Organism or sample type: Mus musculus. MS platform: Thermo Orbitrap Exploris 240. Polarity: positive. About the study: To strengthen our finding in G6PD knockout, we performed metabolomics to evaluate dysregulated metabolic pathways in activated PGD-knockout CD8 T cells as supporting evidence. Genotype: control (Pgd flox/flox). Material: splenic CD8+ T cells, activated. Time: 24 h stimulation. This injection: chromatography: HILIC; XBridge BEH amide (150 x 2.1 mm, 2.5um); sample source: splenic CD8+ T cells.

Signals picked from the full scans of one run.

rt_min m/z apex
12.55 285.049 7.5e4
12.55 182.092 6.6e4
12.55 277.107 4.2e4
12.55 287.110 3.7e4
12.57 194.102 5.0e5
12.57 198.037 6.0e4
12.60 133.080 4.9e5
12.60 206.138 1.1e5
12.63 154.047 5.6e5
12.63 233.915 1.9e5
12.63 235.913 1.8e5
12.63 239.001 7.1e4
12.63 210.196 4.6e4
12.63 334.070 3.6e4
12.65 170.117 3.2e5
12.65 170.021 1.7e5
12.65 196.097 1.5e5
12.65 263.124 1.1e5
12.65 253.000 1.0e5
12.65 142.047 6.1e4
12.65 188.007 4.2e4
12.65 235.014 3.9e4
12.65 237.911 3.8e4
12.68 247.140 2.2e5
12.68 285.106 2.1e5
12.68 244.094 1.5e5
12.68 245.149 1.1e5
12.68 254.999 4.6e4
12.68 307.087 4.5e4
12.68 273.106 4.2e4
12.68 426.146 4.2e4
12.68 121.069 3.7e4
12.68 448.128 3.5e4
12.70 190.144 5.7e4
12.70 242.999 3.8e4
12.70 302.185 3.5e4
12.73 196.154 1.2e5
12.73 241.000 7.8e4
12.73 236.006 7.7e4
12.73 227.660 5.9e4
12.73 241.184 4.8e4
12.73 295.099 4.8e4
12.73 238.002 3.6e4
12.75 154.059 3.8e5
12.75 263.146 3.7e5
12.75 170.033 1.6e5
12.75 136.048 1.2e5
12.75 176.040 6.6e4
12.75 298.956 6.2e4
12.75 328.200 5.8e4
12.75 191.125 5.8e4
12.75 305.069 5.6e4
12.75 235.025 4.0e4
12.75 272.113 3.9e4
12.75 285.117 3.5e4
12.75 344.195 3.5e4
12.78 175.108 4.6e5
12.78 166.053 2.9e5
12.78 188.035 1.4e5
12.78 132.089 1.2e5
12.78 274.106 1.1e5
12.78 248.006 5.7e4
12.78 163.968 5.6e4
12.78 274.153 5.6e4
12.78 307.099 4.9e4
12.78 276.101 4.1e4
12.78 786.164 3.7e4
12.78 180.003 3.6e4
12.80 178.086 2.4e5
12.80 272.138 2.0e5
12.80 188.103 1.1e5
12.80 301.172 5.6e4
12.80 216.022 5.5e4
12.80 213.063 5.1e4
12.80 196.064 4.4e4
12.80 186.149 4.2e4
12.83 164.029 2.9e5
12.83 197.090 2.5e5
12.83 176.029 2.1e5
12.83 204.098 5.5e4
12.83 195.117 4.4e4
12.86 317.069 9.2e4
12.86 329.069 5.8e4
12.86 257.127 3.5e4
12.88 359.124 1.0e5
12.88 162.106 7.8e4
12.88 128.954 6.4e4
12.88 263.038 5.4e4
12.88 430.161 5.2e4
12.90 189.087 2.8e5
12.90 276.144 2.3e5
12.90 162.107 1.4e5
12.90 158.118 1.3e5
12.90 666.132 1.1e5
12.90 173.092 8.6e4
12.93 332.033 9.9e4
12.93 324.184 8.5e4
12.93 174.160 8.5e4
12.93 428.053 6.3e4
12.93 175.985 6.3e4
12.93 200.996 5.6e4
12.93 304.124 4.6e4
12.95 178.993 6.4e5
12.95 196.126 4.3e5
12.95 217.105 3.8e5
12.95 406.071 2.4e5
12.95 163.110 1.5e5
12.95 212.149 1.4e5
12.95 334.996 9.8e4
12.95 356.978 9.1e4
12.95 195.126 8.9e4
12.95 194.967 8.2e4
12.95 294.173 6.8e4
12.95 310.168 6.8e4
12.95 200.975 6.4e4
12.95 287.110 6.3e4
12.95 120.065 4.3e4
12.95 310.051 4.1e4
12.95 451.169 3.5e4
12.97 176.092 5.4e5
12.97 183.074 5.2e5
12.97 261.131 2.9e5
12.97 199.048 1.1e5
12.97 432.280 1.1e5
12.97 157.975 7.9e4
12.97 234.170 7.5e4
12.97 382.200 7.3e4
12.97 190.118 7.0e4
12.97 320.033 5.0e4
12.97 286.114 4.4e4
12.97 476.306 4.2e4
12.97 188.176 3.9e4
12.97 409.200 3.6e4
12.97 355.068 3.4e4
12.99 328.057 2.5e5
12.99 304.060 1.8e5
12.99 122.081 1.6e5
12.99 326.041 1.2e5
12.99 305.157 1.1e5
12.99 506.278 7.9e4
12.99 223.045 6.2e4
12.99 333.006 4.9e4
12.99 274.176 4.1e4
12.99 212.128 4.1e4
12.99 351.133 3.9e4
12.99 342.015 3.7e4
12.99 152.071 3.7e4
13.01 359.007 6.2e5
13.01 288.065 2.1e5
13.01 376.993 1.5e5
13.01 170.117 9.3e4
13.01 378.990 7.8e4
13.01 395.195 5.4e4
13.01 371.113 3.5e4
13.03 144.102 3.7e5
13.03 192.024 2.8e5
13.03 339.077 2.7e5
13.03 333.086 1.8e5
13.03 504.061 1.2e5
13.03 361.059 1.1e5
13.03 454.110 7.7e4
13.03 186.016 4.5e4
13.03 392.193 4.1e4
13.05 170.042 4.2e5
13.05 388.254 2.9e5
13.05 502.064 2.0e5
13.05 317.095 1.8e5
13.05 350.015 1.6e5
13.05 506.060 6.4e4
13.05 290.135 3.7e4
13.05 279.119 3.5e4
13.05 297.202 3.5e4
13.07 150.065 3.9e5
13.07 295.113 3.1e5
13.07 356.027 2.0e5
13.07 268.995 1.9e5
13.07 227.659 1.6e5
13.07 149.057 1.6e5
13.07 503.080 1.5e5
13.07 810.133 1.4e5
13.07 270.994 1.1e5
13.07 358.026 8.8e4
13.07 191.980 7.4e4
13.07 502.096 6.8e4
13.07 505.078 5.5e4
13.07 308.091 5.4e4
13.07 480.114 5.0e4
13.07 275.135 4.6e4
13.07 227.034 4.5e4
13.07 219.134 4.5e4
13.07 333.060 4.3e4
13.09 351.033 4.1e5
13.09 264.001 3.6e5
13.09 350.049 1.3e5
13.09 131.034 1.3e5
13.09 294.129 1.2e5
13.09 245.006 1.2e5
13.09 355.043 1.0e5
13.09 497.102 9.0e4
13.09 131.047 8.3e4
13.09 279.012 7.4e4
13.09 498.087 6.8e4
13.09 352.045 6.0e4
13.09 247.002 4.3e4
13.09 317.083 4.1e4
13.09 268.011 4.0e4
13.09 357.041 3.6e4
13.11 496.119 3.6e4
13.13 262.128 1.0e5
13.13 316.111 8.8e4
13.13 263.017 8.4e4
13.13 338.093 7.0e4
13.13 276.144 6.3e4
13.13 168.077 6.3e4
13.13 175.071 6.2e4
13.13 389.257 5.0e4
13.13 684.203 3.6e4
13.15 217.129 5.5e5
13.15 151.048 4.3e5
13.15 152.032 3.7e5
13.15 147.079 2.7e5
13.15 364.128 2.1e5
13.15 147.083 1.0e5
13.15 385.129 6.3e4
13.17 293.145 3.1e5
13.17 185.032 2.9e5
13.17 147.080 2.8e5
13.17 315.127 2.7e5
13.17 191.040 1.8e5
13.17 205.129 1.3e5
13.17 301.112 8.2e4
13.17 337.109 7.9e4
13.17 221.990 6.7e4
13.17 177.050 6.5e4
13.17 199.032 5.0e4
13.17 174.087 3.9e4
13.17 483.087 3.6e4
13.20 155.043 3.8e5
13.20 442.147 1.2e5
13.20 177.025 1.1e5
13.20 147.081 8.7e4
13.20 337.017 8.5e4
13.20 314.951 7.5e4
13.20 323.094 5.5e4
13.20 335.049 4.8e4
13.20 172.133 4.0e4
13.20 371.047 3.9e4
13.20 482.102 3.5e4
13.22 336.033 2.0e5
13.22 162.076 7.5e4
13.22 565.138 7.2e4
13.22 469.071 6.9e4
13.22 324.078 6.5e4
13.22 264.996 6.1e4
13.22 358.015 5.5e4
13.22 357.031 4.9e4
13.22 346.059 4.2e4
13.22 273.108 3.9e4
13.24 295.007 2.0e5
13.24 322.018 1.9e5
13.24 178.008 1.1e5
13.24 338.029 7.3e4
13.24 428.044 5.4e4
13.24 204.111 5.0e4
13.24 344.000 4.9e4
13.26 323.002 6.4e5
13.26 245.113 4.2e5
13.26 249.002 2.7e5
13.26 344.984 9.2e4
13.26 190.118 8.3e4
13.26 148.043 7.8e4
13.26 456.039 6.9e4
13.26 346.979 3.8e4
13.26 217.154 3.7e4
13.26 302.135 3.6e4
13.26 256.978 3.5e4
13.26 326.995 3.4e4
13.29 146.117 6.2e5
13.29 610.095 4.7e5
13.29 230.991 4.6e5
13.29 345.084 4.2e5
13.29 323.102 4.0e5
13.29 741.126 1.0e5
13.29 625.115 1.0e5
13.29 630.070 9.7e4
13.29 355.092 6.2e4
13.29 627.122 4.4e4
13.31 156.102 2.2e5
13.31 261.144 7.5e4
13.31 346.020 5.5e4
13.33 293.098 3.8e5
13.33 287.932 2.8e5
13.33 304.958 1.6e5
13.33 156.027 1.6e5
13.33 348.070 1.4e5
13.33 420.969 1.3e5
13.33 289.927 1.2e5
13.33 328.958 7.9e4
13.33 254.980 7.1e4
13.33 422.965 5.2e4
13.33 392.974 4.8e4
13.33 205.082 4.0e4
13.33 419.985 3.7e4
13.33 234.097 3.6e4
13.36 318.077 2.0e5
13.36 250.989 1.9e5
13.36 232.986 1.7e5
13.36 253.978 1.2e5
13.36 231.097 1.1e5
13.36 188.996 9.3e4
13.36 306.954 7.8e4
13.36 186.221 7.4e4
13.36 267.082 6.0e4
13.36 251.185 5.2e4
13.36 191.164 4.5e4
13.36 188.032 3.8e4
13.38 159.076 5.1e5
13.38 241.155 5.1e5
13.38 360.124 3.6e5
13.38 173.021 3.0e5
13.38 198.053 2.9e5
13.38 361.088 1.8e5
13.38 342.113 1.6e5
13.38 125.000 1.5e5
13.38 238.045 1.4e5
13.38 171.005 1.4e5
13.38 177.112 1.2e5
13.38 191.066 9.7e4
13.38 250.997 8.8e4
13.38 206.991 8.4e4
13.38 224.131 7.8e4
13.38 284.107 6.7e4
13.38 440.061 6.6e4
13.38 142.939 6.0e4
13.38 380.990 5.9e4
13.38 124.024 5.1e4
13.38 262.103 5.1e4
13.38 124.999 4.9e4
13.38 176.128 4.3e4
13.38 166.086 4.1e4
13.38 275.976 4.1e4
13.38 447.067 4.0e4
13.40 202.078 5.9e5
13.40 316.163 2.6e5
13.40 227.660 2.3e5
13.40 515.213 1.7e5
13.40 386.120 1.3e5
13.40 404.130 1.1e5
13.40 257.179 9.9e4
13.40 184.073 9.7e4
13.40 378.059 6.6e4
13.40 252.144 5.6e4
13.40 237.945 4.7e4
13.40 195.003 4.7e4
13.40 360.150 4.7e4
13.40 345.180 4.2e4
13.40 256.939 4.1e4
13.40 400.041 4.0e4
13.40 291.012 3.8e4
13.40 285.210 3.6e4
13.40 182.084 3.5e4
13.42 212.043 4.6e5
13.42 189.123 1.1e5
13.42 271.968 9.1e4
13.42 196.918 9.0e4
13.42 567.062 8.6e4
13.42 158.012 8.5e4
13.42 252.985 6.9e4
13.42 142.035 6.9e4
13.42 296.066 6.0e4
13.42 130.159 5.5e4
13.42 317.148 4.9e4
13.42 302.063 4.8e4
13.42 238.147 4.8e4
13.42 226.084 4.4e4
13.42 158.154 4.2e4
13.42 195.128 4.0e4
13.42 142.123 3.9e4
13.42 273.963 3.8e4
13.42 698.255 3.8e4
13.42 164.091 3.7e4
13.42 192.138 3.5e4
13.42 344.196 3.4e4
13.42 159.970 3.4e4
13.45 331.045 6.2e5
13.45 586.095 5.0e5
13.45 405.009 3.5e5
13.45 307.973 3.0e5
13.45 315.059 2.5e5
13.45 286.151 2.2e5
13.45 375.199 1.8e5
13.45 276.119 1.6e5
13.45 589.044 1.6e5
13.45 233.915 1.5e5
13.45 309.969 1.4e5
13.45 235.913 1.3e5
13.45 273.122 1.1e5
13.45 700.100 9.7e4
13.45 473.119 7.4e4
13.45 591.051 6.2e4
